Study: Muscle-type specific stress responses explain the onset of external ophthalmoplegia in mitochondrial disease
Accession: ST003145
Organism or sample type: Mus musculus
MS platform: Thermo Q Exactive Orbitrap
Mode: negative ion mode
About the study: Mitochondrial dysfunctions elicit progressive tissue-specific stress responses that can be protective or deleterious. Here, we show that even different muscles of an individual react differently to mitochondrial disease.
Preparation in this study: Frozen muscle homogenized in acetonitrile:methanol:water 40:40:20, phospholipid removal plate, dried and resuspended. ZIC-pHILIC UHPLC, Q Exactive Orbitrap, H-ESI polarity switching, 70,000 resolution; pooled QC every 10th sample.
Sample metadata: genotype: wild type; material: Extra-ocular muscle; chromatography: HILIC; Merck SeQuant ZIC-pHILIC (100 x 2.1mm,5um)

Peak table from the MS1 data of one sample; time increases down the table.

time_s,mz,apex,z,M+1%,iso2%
590,175.073,1.5e5,-,-,-
590,213.078,1.3e5,-,-,-
590,204.088,1.1e5,-,-,-
591,61.006,4.0e6,-,-,-
591,60.980,1.8e6,-,-,-
591,173.082,7.4e5,-,-,-
591,247.040,4.6e5,-,-,-
592,232.069,3.9e5,-,-,-
593,194.095,3.9e5,-,-,-
593,99.046,2.1e5,-,-,-
593,202.083,2.0e5,-,-,-
593,132.030,1.5e5,-,-,-
593,89.047,1.4e5,-,-,-
594,61.006,3.8e6,-,-,-
594,230.072,5.8e5,-,-,-
594,232.051,3.2e5,-,-,-
594,274.051,2.4e5,-,-,-
594,62.013,1.7e5,-,-,-
594,103.999,9.9e4,-,-,-
595,62.997,4.0e6,-,-,-
595,152.872,2.7e5,-,-,-
595,257.043,1.7e5,-,-,-
595,60.021,1.5e5,-,-,-
595,159.078,1.5e5,-,-,-
595,139.043,1.3e5,-,-,-
596,272.054,6.5e5,-,-,-
596,60.968,1.1e5,-,-,-
598,197.808,3.1e6,-,-,-
598,195.811,2.5e6,-,-,-
598,199.805,1.7e6,-,-,-
598,160.842,1.6e6,-,-,-
598,162.839,1.5e6,-,-,-
598,283.068,6.3e5,-,-,-
598,253.086,5.2e5,-,-,-
598,154.869,2.3e5,-,-,-
598,144.030,1.8e5,-,-,-
598,233.078,1.7e5,-,-,-
599,159.041,3.4e5,-,-,-
599,203.093,3.1e5,-,-,-
599,300.018,2.5e5,-,-,-
599,162.041,1.9e5,-,-,-
599,305.045,1.8e5,-,-,-
599,143.071,1.4e5,-,-,-
600,103.015,1.9e5,-,-,-
600,362.068,1.7e5,-,-,-
600,111.009,9.4e4,-,-,-
601,129.056,5.7e5,-,-,-
601,201.077,3.5e5,-,-,-
601,163.061,1.0e5,-,-,-
602,414.129,2.2e6,1,17,36
602,288.998,4.3e5,-,-,-
602,289.995,3.1e5,-,-,-
602,115.077,2.6e5,-,-,-
602,348.087,1.9e5,-,-,-
602,260.114,1.6e5,-,-,-
602,200.015,1.6e5,-,-,-
603,164.039,2.1e6,-,-,-
603,287.052,3.0e5,-,-,-
603,290.993,2.2e5,-,-,-
603,232.094,2.0e5,-,-,-
603,217.037,1.6e5,-,-,-
603,168.836,1.5e5,-,-,-
603,57.034,9.0e4,-,-,-
605,181.029,6.4e5,-,-,-
605,246.057,3.5e5,-,-,-
605,166.035,2.0e5,-,-,-
606,208.935,2.5e5,-,-,-
606,467.100,2.4e5,-,-,-
607,61.006,3.0e6,-,-,-
607,173.093,1.2e6,-,-,-
607,429.126,2.2e5,-,-,-
607,134.047,2.2e5,-,-,-
608,191.056,6.1e5,-,-,-
608,197.022,4.7e5,-,-,-
608,167.029,4.0e5,-,-,-
608,149.046,3.7e5,-,-,-
608,201.011,3.0e5,-,-,-
608,59.997,1.6e5,-,-,-
608,103.004,1.1e5,-,-,-
609,280.104,2.2e6,-,-,-
609,465.103,5.2e5,-,-,-
609,413.072,2.4e5,-,-,-
609,118.051,1.7e5,-,-,-
609,63.567,1.2e5,-,-,-
609,103.041,1.1e5,-,-,-
610,572.081,4.0e6,1,18,6
610,285.536,9.6e5,2,25,-
610,383.114,5.4e5,-,-,-
610,316.081,4.1e5,-,-,-
610,419.091,2.6e5,-,-,-
610,171.103,1.2e5,-,-,-
610,129.092,8.8e4,-,-,-
612,197.808,2.3e6,-,-,-
612,199.001,1.0e6,-,-,-
612,174.041,4.0e5,-,-,-
612,134.988,1.0e5,-,-,-
613,163.025,4.1e5,-,-,-
613,96.967,3.2e5,-,-,-
613,166.975,2.8e5,-,-,-
613,281.107,2.6e5,-,-,-
613,250.982,2.2e5,-,-,-
613,166.964,2.1e5,-,-,-
614,202.998,6.2e5,-,-,-
614,236.078,2.6e5,-,-,-
614,289.070,1.6e5,-,-,-
615,70.946,2.7e6,-,-,-
615,60.981,1.9e6,-,-,-
615,160.842,1.2e6,-,-,-
615,211.001,4.0e5,-,-,-
615,346.056,1.5e5,-,-,-
615,293.176,1.3e5,-,-,-
616,61.006,2.9e6,-,-,-
616,173.009,1.0e6,-,-,-
616,335.050,8.5e5,-,-,-
616,179.056,6.9e5,-,-,-
616,168.018,5.0e5,-,-,-
616,542.069,4.1e5,-,-,-
616,191.067,3.5e5,-,-,-
616,182.032,1.7e5,-,-,-
616,359.048,1.4e5,-,-,-
617,204.995,2.4e5,-,-,-
617,103.015,1.5e5,-,-,-
617,94.925,1.2e5,-,-,-
619,61.006,1.4e6,-,-,-
619,96.969,8.1e5,-,-,-
620,60.998,6.3e5,-,-,-
620,61.012,2.2e5,-,-,-
620,210.932,1.3e5,-,-,-
621,197.808,3.5e6,-,-,-
621,195.811,2.2e6,-,-,-
621,162.839,2.1e6,-,-,-
621,160.842,1.9e6,-,-,-
621,199.805,1.9e6,-,-,-
621,164.836,4.8e5,-,-,-
621,195.010,3.4e5,-,-,-
621,171.066,1.5e5,-,-,-
622,181.072,1.2e6,1,8,-
622,193.013,8.3e5,-,-,-
622,115.052,2.6e5,-,-,-
622,97.004,1.4e5,-,-,-
623,72.943,2.4e6,-,-,-
623,60.998,7.3e5,-,-,-
623,326.065,3.7e5,-,-,-
623,290.088,3.5e5,-,-,-
623,96.995,2.4e5,-,-,-
623,288.120,2.0e5,-,-,-
623,328.062,1.6e5,-,-,-
623,59.985,1.2e5,-,-,-
626,308.099,3.7e6,1,13,-
626,299.054,6.6e5,-,-,-
626,344.076,5.8e5,-,-,-
626,131.046,4.1e5,-,-,-
626,318.077,2.6e5,-,-,-
626,346.073,2.3e5,-,-,-
626,114.031,1.8e5,-,-,-
626,256.049,1.4e5,-,-,-
626,218.078,1.4e5,-,-,-
626,247.040,1.0e5,-,-,-
627,139.985,9.9e5,-,-,-
627,186.088,3.5e5,-,-,-
627,248.054,1.6e5,-,-,-
627,460.992,1.5e5,-,-,-
627,143.035,1.3e5,-,-,-
627,202.083,1.1e5,-,-,-
627,130.059,1.0e5,-,-,-
628,70.946,4.0e6,-,-,-
628,285.062,1.5e5,-,-,-
629,61.988,1.6e6,-,-,-
629,275.091,9.7e5,-,-,-
629,277.089,3.5e5,-,-,-
629,242.034,2.6e5,-,-,-
629,223.039,2.4e5,-,-,-
629,479.237,2.4e5,-,-,-
629,96.996,2.0e5,-,-,-
629,168.078,1.9e5,-,-,-
629,244.023,1.8e5,-,-,-
629,87.045,1.3e5,-,-,-
629,241.217,1.2e5,-,-,-
629,103.015,7.4e4,-,-,-
630,159.066,9.6e5,-,-,-
630,240.112,1.9e5,-,-,-
630,192.067,1.6e5,-,-,-
630,169.098,9.2e4,-,-,-
630,203.092,8.1e4,-,-,-
632,145.051,3.7e5,-,-,-
632,187.061,2.9e5,-,-,-
632,365.247,1.7e5,-,-,-
632,185.013,1.7e5,-,-,-
632,185.082,1.6e5,-,-,-
632,108.902,1.4e5,-,-,-
632,131.071,8.3e4,-,-,-
633,70.946,4.3e6,-,-,-
633,87.973,1.7e6,-,-,-
633,187.072,4.1e5,-,-,-
633,214.049,3.9e5,-,-,-
633,356.983,2.7e5,-,-,-
633,321.238,2.3e5,-,-,-
633,411.983,1.7e5,-,-,-
633,128.901,1.6e5,-,-,-
633,467.100,1.3e5,-,-,-
